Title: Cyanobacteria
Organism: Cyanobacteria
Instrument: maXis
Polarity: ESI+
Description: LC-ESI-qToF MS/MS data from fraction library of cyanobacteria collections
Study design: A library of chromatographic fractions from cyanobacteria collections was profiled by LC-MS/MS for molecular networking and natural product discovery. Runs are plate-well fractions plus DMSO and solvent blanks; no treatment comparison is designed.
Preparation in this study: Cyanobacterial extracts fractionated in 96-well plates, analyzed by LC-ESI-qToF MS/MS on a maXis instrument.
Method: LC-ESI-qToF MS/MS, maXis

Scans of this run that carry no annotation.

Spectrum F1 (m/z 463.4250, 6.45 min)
- Strong (> 33 %): 449.258 401.216 448.264 311.197 365.169 214.058 447.244 377.198 389.239 171.062 407.252 156.074 230.125 395.949 243.144 275.121 404.236 460.308 297.110 311.046 175.099 289.097

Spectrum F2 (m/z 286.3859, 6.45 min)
- Strong (> 33 %): 284.329 156.988 183.020 110.062 245.041 267.118 228.146 268.298 203.150 135.892 137.103 199.041 245.125 131.083 158.117 122.950 149.136 247.902 282.775

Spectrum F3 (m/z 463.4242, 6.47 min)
- Strong (> 33 %): 199.100 448.256 447.249 311.228 115.076 446.374 461.227 226.960 269.187 424.285 276.106 297.102 188.151 341.211 449.286 109.023 121.093 277.090 311.158 161.066 211.964 295.188

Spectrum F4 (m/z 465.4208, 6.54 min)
- Strong (> 33 %): 463.297 447.240
- Medium (8–33 %): 313.183 463.776 331.976 171.122 294.225 313.937 431.228 123.874 428.287 423.233 191.146 390.037 262.920 288.911 392.229 245.153 303.197 178.090 302.186 311.190

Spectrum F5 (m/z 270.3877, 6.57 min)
- Strong (> 33 %): 185.044 246.116 193.088 149.129 187.075 96.958 134.993 158.957 237.110 245.224 227.032 181.055 255.144 158.993 199.022 206.896 195.095

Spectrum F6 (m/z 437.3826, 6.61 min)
- Strong (> 33 %): 119.085 325.270 201.161 247.974 239.149 387.158 435.296 189.090 217.117 226.086 398.154 304.144 315.176 434.266 107.085 287.145 419.231 212.080 257.151 149.129 435.251 147.114

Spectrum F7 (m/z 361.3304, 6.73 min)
- Strong (> 33 %): 190.095
- Medium (8–33 %): 177.123 226.949 167.073 162.998 201.164 228.119 189.083 222.081 158.959 258.892 344.213 194.187 317.193
- Weak (≤ 8 %): 205.157 163.108 224.929 359.168 359.428 286.307 328.201 149.056

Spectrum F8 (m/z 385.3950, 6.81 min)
- Strong (> 33 %): 324.320 383.212 253.209 220.930 133.095 253.075 173.127 213.139 175.141 259.104 337.038 245.190 347.191 202.170 221.919 248.087 383.287 189.935 239.109 342.974 383.884 147.109

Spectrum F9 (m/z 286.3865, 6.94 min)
- Strong (> 33 %): 111.114 284.335 253.098 268.304 252.140 164.950 157.063 269.905 152.985 147.073 173.038 243.222 220.928 109.062 241.163 284.215 178.922 284.254

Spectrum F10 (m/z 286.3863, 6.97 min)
- Strong (> 33 %): 284.328 268.297 209.115
- Medium (8–33 %): 159.090 225.891 123.040 165.129 144.115 200.168 141.168 230.989 241.153 247.041 267.192 161.132 199.165 267.231

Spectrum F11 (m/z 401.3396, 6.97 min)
- Strong (> 33 %): 333.171 374.888 399.308 139.039 309.007 251.035 192.036 153.020 193.046 185.098 334.176 387.075 167.070 170.070 274.218 291.117 399.251 283.256 306.145 190.055 385.245
- Medium (8–33 %): 229.145

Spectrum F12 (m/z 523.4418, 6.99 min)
- Strong (> 33 %): 505.289 296.138 297.147 521.345 506.298 298.150 283.130 305.220 445.288 521.290 509.314 457.161 264.102 507.309 223.133 271.123 407.141 284.132 207.174 162.943 224.136 281.027

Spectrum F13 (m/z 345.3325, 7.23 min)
- Strong (> 33 %): 343.233 211.206 312.121 335.214 171.146 251.102 131.083 134.998 305.109 95.082 324.671 240.227 328.234 217.102 293.890 306.246 174.904 278.904 279.915 329.244

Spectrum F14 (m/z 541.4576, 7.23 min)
- Strong (> 33 %): 497.324 498.321 539.302 539.268 486.322
- Medium (8–33 %): 175.070 140.076 456.278 129.049 135.116 169.098 498.989 537.032 368.211 471.807 303.190 393.238 277.092 425.216 464.261 318.690 455.277

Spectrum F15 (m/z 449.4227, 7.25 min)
- Strong (> 33 %): 226.947 225.123 447.367 139.036 153.017 249.173 175.031 203.104 247.010 259.088 351.879 182.111 447.247 183.025 189.094 319.148 339.871 109.104 370.812 270.085 310.134 363.147

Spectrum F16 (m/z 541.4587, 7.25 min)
- Strong (> 33 %): 497.323 498.328
- Medium (8–33 %): 539.283 499.335 349.167 523.272 200.952 455.282 481.239 507.496 191.068 251.146 331.005 425.187 259.101 235.068 267.134 498.264 153.089 277.092 269.108 376.250

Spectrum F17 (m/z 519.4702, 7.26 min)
- Strong (> 33 %): 479.277
- Medium (8–33 %): 480.279 173.022 501.316 469.300 151.074 470.291 502.325 451.279 367.220 474.295 442.261 305.246 483.308 423.252 109.100 163.110 177.161 473.289 441.260 107.085 147.117

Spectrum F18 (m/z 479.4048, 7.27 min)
- Strong (> 33 %): 173.020
- Medium (8–33 %): 174.036 363.265 447.807 444.082 169.052 435.897 227.179 281.154 383.303 257.192 477.321 197.146 217.161 285.186 147.113 189.177 130.069 166.089 249.160 175.033 325.241

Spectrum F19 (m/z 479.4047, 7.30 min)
- Strong (> 33 %): 173.021 349.182 174.033 159.125 241.196 413.858 105.070 133.101 300.118 175.035 266.133 451.273 175.144 131.087 145.099 187.148 271.103 306.222 423.342 474.300 201.170 245.035

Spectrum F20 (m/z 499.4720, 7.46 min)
- Strong (> 33 %): 439.281 369.238 226.953
- Medium (8–33 %): 327.228 273.230 355.259 410.282 481.305 251.736 201.088 314.198 355.222 234.126 300.173 315.144 329.172 137.057 176.077 185.128 186.099 371.138 397.872

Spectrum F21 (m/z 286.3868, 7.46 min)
- Strong (> 33 %): 284.327 234.114 243.135 249.192 145.099 220.934 131.106 188.913 260.030 258.246 106.866 174.896 271.041 284.289 199.143

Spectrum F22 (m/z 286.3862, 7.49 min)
- Strong (> 33 %): 234.125 243.134
- Medium (8–33 %): 284.300 252.132 246.140 284.334 235.133 223.178 226.017 267.283 126.092 247.151 133.095 134.109 191.149 264.147 175.012 268.306 277.917 146.121 188.140 271.172

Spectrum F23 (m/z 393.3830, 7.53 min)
- Strong (> 33 %): 391.241 187.157 255.138 191.106 255.210 391.316 187.010 269.152 219.137 243.142 149.023 159.120 323.201 173.132 391.281 229.198 231.135 295.161 378.334
- Medium (8–33 %): 315.103 272.183 163.070

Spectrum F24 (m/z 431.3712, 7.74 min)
- Strong (> 33 %): 226.955 239.149 154.078 312.304 141.133 411.033 158.962 429.268 151.113 358.207 305.877 374.268 429.312 208.129 303.945 311.294 362.927 391.275 229.063 287.124 415.219 271.195

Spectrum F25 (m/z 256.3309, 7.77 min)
- Strong (> 33 %): 133.109 213.920 239.129 224.110 211.120 200.175 117.093 183.907 189.089 233.099 102.093 129.068 177.912

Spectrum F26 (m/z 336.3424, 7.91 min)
- Strong (> 33 %): 224.126
- Medium (8–33 %): 225.133 161.076 69.051 152.116 171.026 257.186 194.079 163.146 196.013 293.144 321.895

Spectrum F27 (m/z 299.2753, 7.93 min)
- Strong (> 33 %): 220.934 186.218 232.983 150.134 163.146 256.242 263.233 221.212 282.130 240.240 167.135 220.210 220.218

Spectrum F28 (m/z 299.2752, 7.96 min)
- Strong (> 33 %): 237.219 256.233 297.106 220.222 281.171 172.139 251.244 109.100 219.219 255.237 283.180 264.241 257.071 283.067 95.083 297.237 167.145 258.275 184.881 121.104 238.224 257.237

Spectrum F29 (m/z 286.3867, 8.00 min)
- Strong (> 33 %): 158.964 284.333 220.930 245.895 268.289 159.944 284.299 219.083 225.159

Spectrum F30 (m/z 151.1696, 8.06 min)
- Strong (> 33 %): 135.102 134.095
- Medium (8–33 %): 120.081 135.125 101.930 107.974 136.105 128.962

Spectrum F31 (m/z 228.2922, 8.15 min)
- Strong (> 33 %): 145.926 118.942 163.940 210.223 158.959 186.952 197.109 189.129 174.108 188.162 210.106 169.075 128.950 187.963 185.112 157.088 109.097 141.954 187.023 214.073 226.211 184.887

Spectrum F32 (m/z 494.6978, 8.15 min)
- Strong (> 33 %): 455.306 464.291 199.072 242.280 356.868 244.213 447.885 492.251 226.945 273.221 183.079 492.296 463.276 177.109 288.167 433.247 380.205 288.918 456.321

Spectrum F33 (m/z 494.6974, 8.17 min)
- Strong (> 33 %): 288.930 158.959 478.286 424.941 466.467 237.086 254.008 161.139 362.109 250.047 381.206 479.240
- Medium (8–33 %): 463.276 227.071 463.790 201.014 219.145 271.057 455.166 206.925 375.278 437.798

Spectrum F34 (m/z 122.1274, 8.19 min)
- Strong (> 33 %): 107.073
- Medium (8–33 %): 106.067 92.045 103.959 105.066

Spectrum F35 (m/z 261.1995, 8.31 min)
- Strong (> 33 %): 259.109 107.968 113.021 258.275 259.072 158.959 259.273

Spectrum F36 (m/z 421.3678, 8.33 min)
- Strong (> 33 %): 419.271 288.921 232.134 135.082 419.754 271.199 293.179 352.171 319.197 353.284 417.229 303.222 307.258 145.096 151.077 317.084 353.258 245.228 287.122 339.138 384.699 201.170

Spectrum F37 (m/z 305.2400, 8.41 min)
- Strong (> 33 %): 212.237 225.159 303.100 303.154 220.935 251.139 282.113 257.071 267.205 281.905 238.909 262.858 188.880 303.228 303.182

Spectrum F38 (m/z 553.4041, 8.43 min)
- Strong (> 33 %): 551.351 217.126 551.413 140.066 135.000 505.732 551.562 247.091 352.899 497.288 110.072 177.108 403.087 514.066 199.131 325.166 483.829 419.180 508.209 226.951 280.898 309.168

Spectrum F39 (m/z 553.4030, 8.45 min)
- Strong (> 33 %): 551.351 226.951 419.182 537.020 310.244 362.931 178.000 292.937 483.300 529.905 329.917 201.125 294.949 399.295 339.245 425.213 528.976 549.434 551.456 405.169 537.163
- Medium (8–33 %): 396.216

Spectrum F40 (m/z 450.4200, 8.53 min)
- Strong (> 33 %): 176.072 153.133 175.148
- Medium (8–33 %): 243.942 315.166 338.263 177.077 203.176 399.017 234.139 209.035 153.023 214.091 413.190 447.248

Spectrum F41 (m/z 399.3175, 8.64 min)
- Strong (> 33 %): 315.162 307.875 227.122 397.754 215.106 311.299 397.207 325.163 384.263 155.028 271.199 397.353 287.132 310.299 333.137 342.253 210.109 305.881 322.835 397.690 153.067 396.307

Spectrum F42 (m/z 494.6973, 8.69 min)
- Strong (> 33 %): 226.957 288.920 220.940 270.259 186.088 289.933 420.242 288.975 283.214 492.287 221.940 294.949 133.104
- Medium (8–33 %): 242.298 175.083 424.899 395.194 485.327 210.109 436.255 492.320 301.160

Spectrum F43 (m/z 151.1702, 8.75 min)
- Strong (> 33 %): 134.095 135.102
- Medium (8–33 %): 120.079 121.086 95.944 136.106 149.024 110.010 118.066 122.034 54.079 134.913

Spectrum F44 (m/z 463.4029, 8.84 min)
- Strong (> 33 %): 201.136 293.113 242.292 394.201 166.094 319.234 243.042 95.088 210.123 330.867

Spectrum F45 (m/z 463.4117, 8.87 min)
- Strong (> 33 %): 285.227 165.050 369.190 295.185 461.364 404.341 235.096 242.275 294.181 357.715 387.033 374.361 156.073 393.231 286.027 389.228 279.157 199.126 307.230

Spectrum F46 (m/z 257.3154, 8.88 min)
- Strong (> 33 %): 117.090 187.168 107.083 219.211 103.072 153.126 215.202 139.112 121.098 111.080 145.123 201.185 198.103 101.099 200.879 188.176 109.099 104.077 91.052 173.156 181.167 195.919

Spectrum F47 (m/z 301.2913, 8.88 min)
- Strong (> 33 %): 259.250 258.248 257.241 109.106 240.240 95.081 262.053 276.265 170.197 251.102 90.978 184.885 228.179 261.255 221.964

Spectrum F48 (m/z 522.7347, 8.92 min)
- Strong (> 33 %): 520.582 503.305 409.342 489.774 153.092 174.077 484.311 520.347 179.183 264.125 519.359 225.067 232.974 437.191 165.127 521.170 500.863 207.063 401.210 357.294 363.835 383.156

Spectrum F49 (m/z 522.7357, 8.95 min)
- Strong (> 33 %): 129.072 486.280 138.135 179.117 257.218 158.965 207.243 520.334 179.069 463.328 520.803 270.307 320.866 412.149 200.944 242.931 163.938 486.148 503.297 417.157 519.301 243.083

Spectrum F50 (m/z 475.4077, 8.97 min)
- Strong (> 33 %): 339.235 473.192 473.262 211.120 473.346 415.273 222.178 394.986 473.496 185.096 373.220 251.178 272.991 441.260 347.078 221.167 340.225 341.926 472.371 225.103 270.984 315.259

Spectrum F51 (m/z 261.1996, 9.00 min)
- Strong (> 33 %): 203.173 180.959 226.143 259.073 243.892 259.156 189.911 258.270 233.069 259.107 259.282

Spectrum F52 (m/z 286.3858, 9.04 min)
- Strong (> 33 %): 284.296
- Medium (8–33 %): 268.301 195.120 150.135 190.998 220.934 149.131 181.124
- Weak (≤ 8 %): 164.146 129.088 130.119 216.921 267.759 171.831 195.164 185.999 253.187 140.116 163.103

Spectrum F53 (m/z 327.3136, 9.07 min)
- Strong (> 33 %): 284.293 252.115 325.313 181.162 157.123 165.168 172.140 153.158 325.216 186.045 261.142 106.947 303.284 257.095 266.253 289.158 154.132 249.132 265.258 291.358 262.040 286.307

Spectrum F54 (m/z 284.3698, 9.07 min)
- Strong (> 33 %): 167.140 247.238 265.252 149.135 213.185 121.107 163.145 107.082
- Medium (8–33 %): 125.142 151.151 210.195 127.140 168.142 115.073 153.126 139.121 223.201 177.166 178.013 209.190 105.068 181.162

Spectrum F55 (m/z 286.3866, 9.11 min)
- Strong (> 33 %): 284.294 266.257 263.149
- Medium (8–33 %): 118.878 284.120 192.179 109.094 220.937 164.149 253.045 126.965 183.069 193.121 215.204 214.187 269.262 284.239 147.114 147.994 150.012

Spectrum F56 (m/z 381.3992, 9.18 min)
- Strong (> 33 %): 365.323 109.098 273.211 203.176 295.240 366.323 343.126 260.256 159.118 361.731 133.103 309.263 303.149 151.112 255.215 131.085 239.079 147.117 235.209 239.236 257.056 301.255

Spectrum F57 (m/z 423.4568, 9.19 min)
- Strong (> 33 %): 133.102 215.181 255.213 137.136 161.132 157.099 145.105 346.789 135.114 147.118 159.114 149.130 171.112 393.346 189.163 349.284 175.148 201.160 107.085 367.298 91.074 103.053

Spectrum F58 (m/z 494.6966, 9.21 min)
- Strong (> 33 %): 492.306 226.950 455.133 270.322 288.932 242.283 272.337 492.341 226.101 260.789 423.349 271.320 220.940 493.167 430.903 426.918 450.180
- Medium (8–33 %): 243.285 285.026 294.936 397.163 156.138

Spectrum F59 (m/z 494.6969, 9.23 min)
- Strong (> 33 %): 226.951 457.124 492.548 492.297 487.250 455.127 357.083 331.161 117.087 456.258 288.922 184.063 289.920 127.151 419.680 482.684 492.375 190.869 447.772 455.298 199.126 279.137

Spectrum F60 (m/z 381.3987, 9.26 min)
- Strong (> 33 %): 245.038 339.267 243.946 127.111 324.328 176.038 209.095 301.146 337.166 211.152 297.827 224.885 109.102 339.153

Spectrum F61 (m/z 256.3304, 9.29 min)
- Strong (> 33 %): 65.048 240.135 107.120 214.113 241.132 186.153 231.897 233.132 197.126 128.950

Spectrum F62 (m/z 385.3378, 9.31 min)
- Strong (> 33 %): 383.210 205.057 336.870 205.194 309.207 192.038 383.171 220.062 233.153

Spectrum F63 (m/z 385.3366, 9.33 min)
- Strong (> 33 %): 193.052 205.051 318.882 109.102 351.189 323.099 383.167 319.102 287.121 383.243 367.334 382.433
